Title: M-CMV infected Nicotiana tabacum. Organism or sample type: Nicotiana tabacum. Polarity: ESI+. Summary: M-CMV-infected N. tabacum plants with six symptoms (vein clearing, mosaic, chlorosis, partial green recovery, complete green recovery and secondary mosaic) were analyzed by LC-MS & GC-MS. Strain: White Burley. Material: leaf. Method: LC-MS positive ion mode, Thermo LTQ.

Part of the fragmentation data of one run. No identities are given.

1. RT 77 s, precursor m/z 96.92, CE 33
96.94 [100]  68.94 [1]

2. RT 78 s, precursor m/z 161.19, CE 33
161.12 [100]  145.99 [2]  143.98 [2]  143.00 [3]  142.00 [1]  133.10 [1]  130.05 [1]  117.90 [10]  100.00 [2]  86.88 [1]

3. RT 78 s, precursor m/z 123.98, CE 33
123.93 [10]  106.90 [100]

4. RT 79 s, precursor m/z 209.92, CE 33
192.90 [100]  174.97 [6]

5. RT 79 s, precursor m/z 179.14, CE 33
162.09 [6]  160.95 [6]  148.02 [12]  132.98 [10]  131.97 [100]  129.90 [7]  120.09 [4]

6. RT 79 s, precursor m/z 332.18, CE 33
315.31 [10]  314.17 [100]  170.12 [8]  151.98 [6]

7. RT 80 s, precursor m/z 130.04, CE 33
129.97 [69]  101.99 [3]  84.89 [2]  83.94 [100]

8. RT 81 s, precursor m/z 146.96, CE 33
147.07 [24]  129.96 [100]  128.96 [38]  127.90 [27]  118.86 [9]  117.92 [4]  114.87 [4]  106.04 [14]  100.91 [6]  74.02 [4]

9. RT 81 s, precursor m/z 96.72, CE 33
96.85 [100]  69.03 [1]

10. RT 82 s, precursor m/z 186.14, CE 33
169.00 [100]  139.98 [23]

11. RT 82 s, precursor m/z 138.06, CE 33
120.88 [100]

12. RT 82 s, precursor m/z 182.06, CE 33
165.00 [100]  135.98 [20]

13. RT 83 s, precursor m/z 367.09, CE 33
186.09 [100]  182.03 [89]  169.00 [10]  164.96 [10]  139.94 [3]  136.09 [4]

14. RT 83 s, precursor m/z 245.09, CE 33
112.90 [100]

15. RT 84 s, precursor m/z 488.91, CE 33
245.01 [100]

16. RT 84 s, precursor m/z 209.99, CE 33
192.94 [100]  178.00 [5]  175.08 [5]

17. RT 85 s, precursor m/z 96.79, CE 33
96.86 [100]  68.97 [1]

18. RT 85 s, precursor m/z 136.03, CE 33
135.89 [10]  118.86 [100]  89.10 [5]

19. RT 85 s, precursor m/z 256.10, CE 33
239.01 [100]  238.34 [13]  237.38 [4]  196.07 [2]

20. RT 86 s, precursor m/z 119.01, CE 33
119.00 [9]  109.95 [3]  100.87 [100]  71.93 [12]

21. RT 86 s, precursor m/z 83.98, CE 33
83.80 [100]

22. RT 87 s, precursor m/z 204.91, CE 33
188.00 [100]  187.07 [23]  185.97 [11]  170.08 [6]

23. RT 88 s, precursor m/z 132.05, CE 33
131.93 [17]  85.98 [100]

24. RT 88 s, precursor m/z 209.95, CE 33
192.91 [100]  177.80 [9]  174.93 [6]  165.99 [2]

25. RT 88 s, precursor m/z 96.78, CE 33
96.89 [100]  68.89 [1]

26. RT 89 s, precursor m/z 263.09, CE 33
248.83 [2]  245.03 [2]  230.92 [8]  173.05 [2]  131.99 [100]  86.00 [6]

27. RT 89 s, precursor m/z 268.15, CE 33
136.97 [3]  135.87 [100]

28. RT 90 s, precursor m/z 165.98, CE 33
149.03 [100]  148.14 [22]  146.91 [10]  135.03 [12]  133.93 [22]  132.79 [77]  123.01 [8]  120.07 [11]  107.94 [6]  106.93 [8]

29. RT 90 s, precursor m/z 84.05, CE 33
83.92 [100]

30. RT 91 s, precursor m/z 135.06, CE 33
134.95 [4]  89.07 [100]
